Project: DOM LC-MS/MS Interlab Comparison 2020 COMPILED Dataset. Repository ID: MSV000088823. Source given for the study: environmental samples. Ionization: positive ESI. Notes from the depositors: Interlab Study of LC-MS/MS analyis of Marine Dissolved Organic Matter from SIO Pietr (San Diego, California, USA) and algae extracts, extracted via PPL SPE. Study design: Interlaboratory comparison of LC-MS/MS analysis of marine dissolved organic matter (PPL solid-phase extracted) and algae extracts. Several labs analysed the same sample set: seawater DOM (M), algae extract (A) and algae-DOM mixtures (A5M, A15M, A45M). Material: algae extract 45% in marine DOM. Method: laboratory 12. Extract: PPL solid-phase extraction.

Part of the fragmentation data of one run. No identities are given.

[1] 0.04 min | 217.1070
s, 30-100%: 217.1068,173.0808,155.0702,129.0547,111.0444
m, 10-30%: 101.0602,89.0603,83.0498
w, 0-10%: 199.0963,194.9434,174.0840,156.0736,147.0651,127.0755,113.0600,112.0475,89.0238,87.0446,85.0655,83.0862,55.0551

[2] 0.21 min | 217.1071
s, 30-100%: 217.1067,173.0808,155.0702,129.0547,111.0444
m, 10-30%: 101.0602,89.0603,83.0498,55.0551
w, 0-10%: 199.0961,194.9430,174.0841,156.0737,147.0648,127.0755,113.0603,112.0473,89.0238,87.0446,85.0653,83.0864

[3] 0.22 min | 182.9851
s, 30-100%: 159.9691,131.9743,113.9640
m, 10-30%: 141.9586,108.9587,90.9483,72.9378
w, 0-10%: 165.0914,155.9748,148.9771,137.0961,136.9529,132.9756,125.9612,123.0806,118.9432,109.0652,95.0861,56.9431

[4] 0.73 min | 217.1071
s, 30-100%: 217.1068,173.0808,155.0702,129.0546,111.0444
m, 10-30%: 101.0601,89.0603,83.0498,55.0551
w, 0-10%: 199.0959,194.9434,174.0842,156.0735,147.0649,127.0754,113.0597,112.0476,89.0239,87.0447,85.0653,83.0861

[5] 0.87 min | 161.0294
s, 30-100%: 161.0294,151.0451,133.0346,113.9640,84.9604
m, 10-30%: 137.9981,134.0357,131.9743,121.0347,120.9811,119.9879,103.0244,102.9707,90.9483
w, 0-10%: 155.9818,152.0460,143.9968,138.9914,138.9858,138.0340,137.9869,137.9709,137.0028,132.9768,131.0192,117.9802,116.9722,115.9702,115.0242,114.9652,108.9587,105.0037,104.0255,72.9378,60.9515,56.9432

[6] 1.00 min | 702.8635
s, 30-100%: 82.9456,80.9486
m, 10-30%: 363.0319,256.8209,216.9230,206.8942,96.9224,90.9773
w, 0-10%: 452.9985,382.7656,326.8170,320.1465,266.8493,264.8517,262.9165,254.8229,226.9508,218.9198,208.8911,198.8629,196.8652,164.9207,146.0902,140.9043,138.9071,85.0208,82.8870

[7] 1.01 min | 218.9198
s, 30-100%: 82.9456
m, 10-30%: 201.1232,183.1131,147.0138,139.0865,90.9773,80.9486
w, 0-10%: 212.9841,194.9735,190.9518,184.0969,177.0234,174.0848,172.9429,161.0303,159.0136,156.1019,156.0740,143.0189,142.0863,141.1017,129.0034,127.0866,125.0711,124.0758,112.0761,111.0442,110.0605,100.0763,98.0606,97.0653,96.0814,84.0814,83.0611,83.0499,60.0453

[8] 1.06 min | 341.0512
s, 30-100%: 341.0508,115.0368
m, 10-30%: 249.0040,230.9933,164.9202,149.0208
w, 0-10%: 322.1509,281.0179,224.8764,222.8781,212.9824,201.0610,175.0455,160.0973,146.9727,117.0547,116.0403,80.9487,74.0608

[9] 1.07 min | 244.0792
s, 30-100%: 244.0790,230.0896,186.0998
m, 10-30%: 209.0919
w, 0-10%: 227.1020,226.0685,203.0526,199.1075,199.0716,197.9914,197.0919,184.0843,179.9807,170.0811,168.0891,163.0863,151.0865,150.0786,137.0709,100.0249,80.9485

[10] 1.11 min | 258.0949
s, 30-100%: 244.1051,184.0841
m, 10-30%: 223.1073,213.0866,212.0787,185.0918
w, 0-10%: 258.0932,241.1179,226.0939,217.0681,214.0940,211.1074,208.0840,199.1073,181.0968,170.0809,163.0862,151.0863,149.0704,137.0706,104.1074

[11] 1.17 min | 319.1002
s, 30-100%: 319.0997
w, 0-10%: 301.1403,301.0892,287.0739,283.1296,259.1286,245.1131,217.1187,187.0578,180.1021,173.0419,129.0546,128.0708,126.0552,116.0707,112.0759,111.0444,110.0603,102.0554,99.0446,98.0606,97.0290,93.0551,86.0970,86.0607,85.0291,84.0816,84.0451,83.0498,74.0607,72.0814,70.0660,69.0342,60.0453,58.0660,57.0344

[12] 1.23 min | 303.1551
s, 30-100%: 303.1544
m, 10-30%: 58.0661
w, 0-10%: 288.1310,285.0107,271.1274,243.1330,210.0760,172.0960,167.0812,152.0695,151.0863,130.0857,128.0702,126.0547,121.0282,116.0704,112.0756,111.0440,110.0604,103.0390,100.0760,98.0602,97.0286,88.0395,86.0971,86.0604,85.0288,84.0811,84.0448,83.0495,74.0605,72.0816,70.0661,69.0341,60.0814,60.0451

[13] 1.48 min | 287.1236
s, 30-100%: 287.1226
w, 0-10%: 264.1243,264.1010,259.1273,257.1131,255.0960,250.1027,248.1064,247.0651,241.0990,232.0938,227.1018,226.1413,225.0857,223.1071,218.0963,213.0866,209.0914,187.0448,175.1179,169.0332,168.0645,138.0542,126.0544,111.0442,110.0598,102.0549,97.0287,96.0444,88.0396,86.0967,84.0813,84.0449,83.0495,72.0812,70.0656

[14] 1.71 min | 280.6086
s, 30-100%: 264.0906,263.1360,263.1029,263.0438,262.1292,258.1080,257.9995,251.1018,250.0934,248.1121,246.0980,242.0949,241.0883,239.1040,235.1052,232.0225,229.0881,210.0760,206.0861,203.0239,185.0122,168.0659,164.0711,152.0703,150.0552,150.0272,149.0123,136.0760,131.0021,126.0554,120.0814,111.0445,88.0399,86.0971,70.0661,56.0504

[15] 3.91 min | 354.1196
s, 30-100%: 354.1193,340.1651,337.1406,337.0966,336.1472,336.1126,335.1624,335.1252,321.1464,318.1353,318.0986,309.1440,308.1157,294.1349,294.1006,291.1295,290.1411,290.1051,276.0892,247.0983,232.0985,220.0991,205.0874,203.1078,189.0924,175.0762,173.0969,163.0762,147.0811,137.0606,135.0815,124.0763,109.0658,97.0657,95.0506,83.0502

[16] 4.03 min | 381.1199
s, 30-100%: 364.1417,364.1049,363.1590,363.1142,362.1259,349.1414,346.1304,336.1460,335.1190,331.1288,321.1470,318.1361,317.1445,317.1028,304.1193,303.1319,289.1107,243.1034,227.1079,215.1080,201.0917,187.0757,173.0969,136.0764,124.0766,119.0865,109.0657,105.0709,83.0502
m, 10-30%: 335.1599,318.1006,257.0826,229.0865,199.1136,187.1118,120.0816

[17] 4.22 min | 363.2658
s, 30-100%: 363.2673
w, 0-10%: 346.1310,345.1432,345.1030,331.1301,319.2048,319.1685,318.1381,317.1479,317.1099,303.1339,300.1277,299.1319,285.1202,271.1358,271.1002,264.1981,246.1862,215.1086,213.0925,183.1182,175.0763,173.0976,157.1024,148.1130,145.1024,124.0766,121.0659,119.0867,118.0508,109.0660,105.0708,97.0659,95.0868,81.0710,70.0662

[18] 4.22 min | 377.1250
s, 30-100%: 360.1528,360.1120,359.1645,359.1173,345.1481,345.1100,341.1487,341.1091,332.1167,331.1618,331.1232,317.1496,317.1105,313.1478,313.1122,285.1161,271.0989,253.1240,243.0863,225.0918,215.1080,209.0964,199.1128,197.0971,185.0971,173.0970,159.0807,157.1020,147.0814,124.0767,121.0658,97.0657,95.0501,86.0975,83.0502,69.0347

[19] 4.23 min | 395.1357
s, 30-100%: 378.1573,378.1178,377.1777,377.1315,376.1432,363.1189,359.1178,350.1258,349.1343,335.1608,334.1329,332.1166,331.1204,317.1107,313.1102,303.1273,289.1091,285.1141,271.0982,245.0813,243.1029,229.1230,225.0925,215.1084,213.0922,201.0921,173.0974,143.0863,136.0766,124.0765,111.0450,109.0657,99.0451,97.0658,95.0501,83.0502

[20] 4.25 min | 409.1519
s, 30-100%: 409.1540,392.1343,391.1487,377.1348,305.1349,86.0975
m, 10-30%: 390.1576,374.1259,373.1339,364.2075,364.1434,363.1512,359.1258,349.1348,346.1310,345.1371,331.1247,327.1256,318.1374,303.1270,288.1255,285.1157,271.0990,255.1036,243.1031,231.1020,227.1078,215.1080,213.0921,157.1025,121.0658,120.0819,107.0864,97.0657,84.0817,83.0503

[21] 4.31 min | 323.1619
s, 30-100%: 323.1620,306.1359,305.1497,305.1107,120.0818
m, 10-30%: 306.0993,291.1359,291.0982,288.1251,278.1403,278.1052,277.1141,273.1247,264.1245,260.1290,259.0957,246.1134,234.1144,232.0979,231.1035,218.1175,217.0856,203.1072,189.0918,182.0814,176.0930,173.0967,159.0805,152.0716,147.0812,145.1019,144.0665,124.0765,119.0863,109.0657,83.0502

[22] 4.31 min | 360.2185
s, 30-100%: 360.2195
w, 0-10%: 343.1295,342.1731,315.1282,301.1135,269.1193,227.1081,225.0921,215.1073,211.1131,201.1250,201.0920,199.1130,197.0972,183.1178,177.0921,173.0969,151.0764,148.1129,145.1020,141.0555,131.0865,123.0813,121.0657,119.0866,109.0661,107.0864,99.0452,97.0658,95.0501,86.0975,84.0818,83.0503,81.0711,72.0820,70.0663

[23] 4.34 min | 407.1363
s, 30-100%: 407.1346,390.1575,389.1707,389.1269,375.1176,343.1214,305.1348,120.0817,86.0976
m, 10-30%: 390.1186,372.1474,364.2065,361.1343,357.1100,344.1519,315.1282,301.1125,297.1157,269.1187,255.1401,255.1032,227.1082,215.1071,213.0924,199.1120,161.0973,138.0557,135.0813,126.0563,125.0608,119.0864,97.0657,95.0863,95.0501,83.0502,70.0663

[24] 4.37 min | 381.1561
s, 30-100%: 364.1421,364.1028,363.1557,363.1066,349.1406,346.1301,345.1394,336.1467,335.1175,318.1373,317.1062,304.1209,299.1305,271.1353,271.0987,247.0977,246.1144,243.1031,231.1021,229.0871,217.0876,215.1086,213.0927,201.0918,199.1130,199.0765,189.0918,187.0769,177.0923,175.0766,173.0962,157.1016,145.1021,126.0562,110.0609,86.0975

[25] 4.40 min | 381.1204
s, 30-100%: 381.1251,364.1416,364.1048,363.1545,363.1129,349.1421,345.1403,335.1147,318.1369,317.1395,317.1058,299.1289,289.1132,243.1046,229.0859,227.1087,201.0927,189.0919,157.1015,119.0868,109.0660
m, 10-30%: 350.1269,336.1483,335.1596,322.1317,321.1465,303.1318,271.0987,257.1208,215.1092,213.0934,187.0771,137.0607,121.0664,107.0869,86.0977

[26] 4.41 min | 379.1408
s, 30-100%: 362.1657,362.1235,361.1794,361.1369,360.1483,347.1243,343.1235,334.1319,333.1398,319.1269,316.1203,315.1242,301.1139,297.1143,287.1313,273.1147,255.1038,245.1185,241.1239,227.1082,215.1079,213.0923,203.1086,201.0921,199.1130,189.0920,173.0976,171.1174,159.0813,147.0813,136.0767,121.0657,119.0862,109.0658,105.0708,86.0976

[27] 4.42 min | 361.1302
s, 30-100%: 344.1512,344.1171,343.1681,343.1252,329.1508,315.1274,301.1135,297.1137,269.1185,255.1041,241.1234,241.0879,227.1077,213.0930,201.0926,187.1112,183.1177,175.0761,161.0969,157.1020,147.0813,143.0862,136.0764,135.0813,133.1021,131.0865,119.0861,111.0449,107.0865,105.0707,95.0499,93.0708,86.0975,83.0503,72.0820,69.0347

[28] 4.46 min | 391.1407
s, 30-100%: 374.1670,374.1276,373.1762,373.1339,346.1333,345.1374,331.1228,328.1569,327.1251,299.1308,299.0931,267.1031,257.1197,253.1230,239.1079,227.1073,225.1286,215.1082,213.0913,173.0967,171.1174,159.0817,149.0244,137.0605,124.0763,123.0812,121.0657,119.0865,109.0656,105.0709,95.0502,93.0709,86.0976,83.0503,70.0662,69.0347

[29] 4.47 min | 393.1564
s, 30-100%: 376.1407,375.1553,375.1133,361.1402,358.1301,357.1393,348.1501,347.1578,347.1172,334.1302,333.1400,333.1006,329.1434,319.1233,316.1210,315.1293,311.1313,273.1144,241.1247,229.1232,227.1079,211.1123,199.1122,197.0968,189.0915,187.1126,161.0968,147.0812,135.0809,123.0813,120.0816,109.0659,99.0453,95.0501,93.0709,86.0975

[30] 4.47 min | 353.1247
s, 30-100%: 336.1465,336.1101,335.1621,335.1177,334.1310,321.1454,321.1061,317.1444,317.1045,308.1164,307.1230,293.1077,289.1099,271.0986,261.1159,247.0951,243.1034,229.0858,215.1082,205.0870,201.0919,189.0917,187.1121,173.0966,161.0970,159.0813,157.1021,147.0812,145.1021,124.0762,121.0655,119.0865,109.0657,105.0708,95.0502,83.0503

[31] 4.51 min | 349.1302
s, 30-100%: 332.1513,332.1134,331.1653,331.1259,317.1515,317.1137,303.1280,289.1560,289.1153,285.1153,275.1367,257.1198,243.1002,229.1238,215.1071,213.0923,201.0913,199.1132,171.1183,145.1023,120.0819,109.0657,86.0977,83.0502,81.0710
m, 10-30%: 330.1435,304.1216,303.1658,229.0878,197.0972,189.0921,187.1131,173.0972,159.0815,143.0863,123.0812

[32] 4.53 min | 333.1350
s, 30-100%: 316.1604,316.1240,315.1317,315.0965,301.1202,289.1190,288.1270,287.1332,273.1185,269.1198,245.0827,241.1225,241.0881,227.1075,213.1287,213.0931,201.0920,199.1118,197.1334,185.0971,173.0974,169.1022,161.0971,159.0814,157.1024,149.0606,147.0811,145.1020,143.0864,121.0658,111.0451,109.0660,95.0502,93.0709,83.0503,69.0347

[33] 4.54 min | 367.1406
s, 30-100%: 350.1621,350.1248,349.1360,348.1483,335.1255,331.1201,322.1351,321.1414,307.1270,303.1270,291.1703,290.1055,289.1122,288.1253,285.1145,275.1307,275.0947,261.1145,243.1030,241.1235,229.0877,215.1085,201.0923,189.0921,173.0972,157.1021,145.1020,124.0766,109.0656,95.0501,83.0503
m, 10-30%: 245.1189,203.1086,199.1137,161.0978,159.0811

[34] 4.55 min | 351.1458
s, 30-100%: 334.1317,333.1430,319.1312,315.1233,306.1371,305.1439,305.1056,291.1321,288.1258,287.1309,274.1090,245.1171,241.1230,231.1023,201.0912,199.1127,185.0971,173.0971,171.1180,164.0714,161.0969,157.1022,152.0710,131.0862,124.0766,120.0818,95.0502,86.0975
m, 10-30%: 333.1031,301.1196,227.1078,217.0873,215.1085,203.1078,143.0862,83.0503

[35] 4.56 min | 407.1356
s, 30-100%: 407.1400,390.1579,389.1748,389.1268,375.1568,371.1552,371.1170,362.1642,361.1360,347.1183,343.1223,333.1473,329.1051,325.1086,315.1275,297.1501,297.1137,283.1348,227.1077,215.1076,199.1128,145.1023,136.0764,126.0558,124.0767,120.0819,119.0866,111.0449,109.0659,99.0451,95.0504,86.0975,72.0819,70.0663,69.0347
m, 10-30%: 344.1537

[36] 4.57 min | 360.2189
s, 30-100%: 360.2197
w, 0-10%: 343.1250,342.1406,329.1125,315.1286,279.2092,269.1208,255.1394,255.1034,241.1244,227.1085,213.0928,201.0922,199.1135,173.0978,163.0767,161.0974,157.1024,147.0814,145.1024,143.1188,143.0867,135.0814,123.0816,111.0452,109.0657,107.0865,105.0710,100.0767,99.0452,95.0503,93.0710,86.0974,84.0456,79.0554,69.0348

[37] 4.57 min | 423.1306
s, 30-100%: 406.1555,405.1714,405.1242,391.1504,387.1492,377.1282,373.1402,360.1468,359.1536,359.1160,327.1259,313.1461,299.1315,299.0931,289.1096,285.1149,253.1228,243.1033,239.1084,229.1219,227.1077,215.1076,211.1129,187.1125,173.0975,159.0813,133.0657,124.0766,123.0813,121.0658,109.0657,105.0708,97.0658,86.0977,83.0503,81.0709

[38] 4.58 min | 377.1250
s, 30-100%: 377.1298,360.1468,359.1591,359.1166,345.1461,332.1539,331.1552,331.1214,317.1473,314.1407,313.1426,313.1096,285.1153,271.0988,257.1186,253.0871,243.1397,243.1026,241.1236,239.1079,227.1065,225.1286,225.0922,213.0918,199.1126,197.0974,183.1177,175.0763,173.0975,143.0851,123.0812,105.0708,95.0502,86.0976,83.0504,69.0346

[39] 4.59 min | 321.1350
s, 30-100%: 304.1576,304.1205,303.1696,303.1322,289.1198,285.1152,276.1246,275.1311,261.1197,258.1140,257.1171,244.0985,243.1043,229.1222,215.1075,203.1077,201.0908,187.1121,187.0762,185.1338,173.0970,171.1179,164.0716,161.0969,159.0818,157.1019,147.0812,145.1020,143.0864,133.1021,131.0862,119.0864,109.0655,105.0708,93.0709,83.0502

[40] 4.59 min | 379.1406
s, 30-100%: 362.1610,362.1241,361.1768,361.1334,348.1455,347.1251,343.1209,334.1317,333.1401,319.1235,316.1218,315.1280,287.1299,273.1158,269.1181,255.1034,241.1231,229.1242,227.1080,215.1084,213.0924,211.1130,201.0921,173.0971,147.0813,125.0607,120.0817
m, 10-30%: 245.1192,199.1128,189.0918,187.1129,185.0972,157.1019,137.0603,123.0813,121.1022
